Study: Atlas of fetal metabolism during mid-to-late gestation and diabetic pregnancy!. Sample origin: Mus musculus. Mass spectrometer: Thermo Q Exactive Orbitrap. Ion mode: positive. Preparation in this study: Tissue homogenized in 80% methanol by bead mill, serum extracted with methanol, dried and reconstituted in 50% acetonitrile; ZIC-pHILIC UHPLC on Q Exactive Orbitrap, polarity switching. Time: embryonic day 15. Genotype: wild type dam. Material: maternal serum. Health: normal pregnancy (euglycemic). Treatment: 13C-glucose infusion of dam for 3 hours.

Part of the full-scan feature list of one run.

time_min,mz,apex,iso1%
15.36,274.2729,4.9e3,-
15.36,353.9243,4.7e3,-
15.42,273.9591,6.2e4,-
15.42,277.9566,1.6e4,-
15.42,450.0088,8.0e3,-
15.42,223.9792,7.0e3,-
15.42,347.9646,6.2e3,-
15.42,156.0023,6.1e3,-
15.42,207.1238,5.7e3,-
15.42,171.0877,5.4e3,-
15.42,147.1012,5.0e3,-
15.48,174.0005,2.0e4,-
15.48,236.0723,2.0e4,-
15.48,212.0807,1.2e4,-
15.48,496.8683,6.1e3,-
15.48,436.8573,5.6e3,-
15.48,149.0594,5.3e3,-
15.48,572.8244,4.7e3,-
15.54,234.0763,4.1e5,-
15.54,297.9591,4.7e4,-
15.54,378.8991,2.7e4,-
15.54,452.8789,2.5e4,21
15.54,203.0521,1.6e4,-
15.54,275.9771,9.2e3,-
15.54,252.0482,6.7e3,-
15.54,390.8756,6.2e3,-
15.54,212.0778,5.9e3,-
15.59,143.0392,1.4e5,5
15.59,300.9216,1.4e4,-
15.59,208.0884,9.8e3,-
15.59,538.8374,9.2e3,-
15.59,102.0131,7.1e3,-
15.59,235.9770,6.4e3,-
15.59,203.0714,5.4e3,-
15.59,264.1583,4.9e3,-
15.59,150.0262,4.9e3,-
15.66,212.0904,7.1e4,-
15.66,418.8916,4.1e4,15
15.66,120.0235,1.1e4,-
15.66,162.0702,1.1e4,-
15.66,178.9682,8.3e3,-
15.66,138.0546,5.3e3,-
15.66,394.9667,4.9e3,-
15.71,374.9020,4.4e4,15
15.71,126.0524,2.3e4,-
15.71,141.1131,1.4e4,-
15.71,536.8610,1.1e4,-
15.71,384.9041,1.0e4,-
15.71,222.9455,8.0e3,-
15.71,218.0418,7.3e3,-
15.71,129.0908,6.8e3,-
15.71,462.8809,6.5e3,-
15.71,275.9559,4.9e3,-
15.71,356.8880,4.8e3,-
15.71,161.0917,4.6e3,-
15.77,250.0501,8.1e4,9
15.77,202.0680,4.3e4,-
15.77,257.1516,1.7e4,-
15.77,438.8387,1.4e4,-
15.77,242.9063,1.3e4,-
15.77,440.8741,1.0e4,-
15.77,240.9177,6.8e3,-
15.77,335.1563,6.0e3,-
15.77,272.0319,5.2e3,-
15.77,278.9268,5.2e3,-
15.82,296.9250,3.9e4,-
15.82,212.1260,3.3e4,-
15.82,180.9035,1.3e4,-
15.82,142.0262,1.1e4,-
15.82,140.9587,8.9e3,-
15.82,476.8504,8.8e3,-
15.82,188.0267,7.6e3,-
15.82,110.0602,4.4e3,-
15.89,340.9145,3.2e4,-
15.89,195.9824,3.1e4,-
15.89,159.9953,1.4e4,-
15.89,196.9664,1.1e4,-
15.89,458.8842,1.1e4,-
15.89,215.0758,9.8e3,-
15.89,522.8214,6.9e3,-
15.89,376.8897,5.2e3,-
15.89,158.1648,5.1e3,-
15.89,191.0763,5.1e3,-
15.95,119.0395,7.4e4,-
15.95,219.9822,3.9e4,-
15.95,266.9138,1.1e4,-
15.95,146.9251,1.0e4,-
15.95,544.8024,7.5e3,-
15.95,91.0540,4.8e3,-
16.00,164.9296,8.2e4,-
16.00,378.8730,1.5e4,-
16.00,78.9561,1.1e4,-
16.00,160.9009,7.9e3,-
16.00,300.9090,5.2e3,-
16.00,255.0682,4.9e3,-
16.06,144.9271,1.4e5,-
16.06,212.0629,2.4e4,-
16.06,422.8629,2.1e4,-
16.06,524.8556,1.5e4,-
16.06,462.8558,9.8e3,-
16.06,248.9115,7.1e3,-
16.06,164.9202,6.9e3,-
16.06,246.9221,6.2e3,-
16.12,184.9195,6.7e4,-
16.12,218.9480,3.8e4,-
16.12,186.9114,3.5e4,-
16.12,362.8963,2.4e4,-
16.12,406.8859,2.2e4,-
16.12,204.9221,1.6e4,-
16.12,262.9372,1.4e4,-
16.12,340.0400,1.4e4,-
16.12,528.8271,1.2e4,-
16.12,306.9272,9.4e3,-
16.12,258.9791,8.0e3,-
16.12,225.9665,7.6e3,-
16.12,608.8379,7.3e3,-
16.12,228.9092,6.4e3,-
16.12,202.9329,6.2e3,-
16.12,252.0244,5.3e3,-
16.18,250.8908,3.4e4,-
16.18,226.9036,3.3e4,-
16.18,334.8727,1.6e4,-
16.18,362.0217,1.4e4,-
16.18,328.9088,1.3e4,-
16.18,402.0141,1.1e4,-
16.18,542.8550,9.5e3,-
16.18,310.9112,8.9e3,-
16.18,384.8783,8.0e3,-
16.24,212.0102,2.4e4,-
16.24,266.8960,2.2e4,-
16.24,356.8545,7.3e3,-
16.30,444.8483,1.3e4,-
16.30,145.0184,1.2e4,-
16.30,163.0289,1.1e4,-
16.30,121.0188,7.9e3,-
16.36,142.0052,3.4e4,-
16.52,128.9725,1.3e5,-
16.52,256.0580,6.5e4,-
16.52,391.2827,4.0e4,-
16.58,128.9149,4.0e5,-
16.58,168.8889,2.2e5,-
16.58,128.9321,1.3e5,-
16.58,140.9710,7.8e4,-
16.58,168.9149,7.7e4,-
16.63,169.0033,3.8e5,-
16.63,559.8539,3.4e5,-
16.63,168.9233,3.1e5,-
16.63,235.0118,1.7e5,-
16.63,234.8809,1.4e5,-
16.63,234.9289,1.3e5,-
16.63,937.7739,1.3e5,-
16.63,128.9644,1.2e5,-
16.63,297.0518,1.1e5,-
16.63,128.9453,1.1e5,-
16.63,413.8718,9.2e4,-
16.63,234.9071,9.1e4,-
16.63,275.0291,8.6e4,-
16.63,843.3028,8.3e4,69
16.63,885.2930,7.9e4,-
16.63,319.0496,7.5e4,-
16.63,948.7634,7.4e4,-
16.63,812.3015,7.2e4,-
16.63,340.8604,5.2e4,-
16.63,381.0958,5.2e4,-
16.63,525.8970,4.9e4,-
16.63,180.9634,4.3e4,-
16.63,969.2744,3.9e4,-
16.63,312.9060,3.8e4,-
16.63,234.8670,3.4e4,-
16.63,107.0009,3.1e4,-
16.69,685.8270,4.8e5,12
16.69,614.8089,4.5e5,-
16.69,747.8271,4.5e5,14
16.69,643.8362,4.4e5,-
16.69,601.8451,4.4e5,-
16.69,698.7909,4.3e5,-
16.69,105.0424,4.1e5,-
16.69,727.8183,3.9e5,-
16.69,946.7916,3.9e5,-
16.69,906.7731,3.8e5,13
16.69,842.8003,3.8e5,15
16.69,147.9976,3.4e5,-
16.69,636.7906,3.1e5,-
16.69,789.8183,3.1e5,-
16.69,769.8090,2.7e5,18
16.69,612.8365,2.7e5,-
16.69,811.8004,2.4e5,-
16.69,517.8631,2.4e5,-
16.69,506.8724,2.4e5,-
16.69,537.8724,2.4e5,-
16.69,211.9511,2.3e5,-
16.69,926.7824,2.2e5,-
16.69,760.7911,2.1e5,-
16.69,853.7909,2.0e5,-
16.69,782.7727,2.0e5,-
16.69,528.8544,2.0e5,-
16.69,873.8005,2.0e5,-
16.69,696.8178,2.0e5,-
16.69,831.8098,2.0e5,-
16.69,70.3156,1.7e5,-
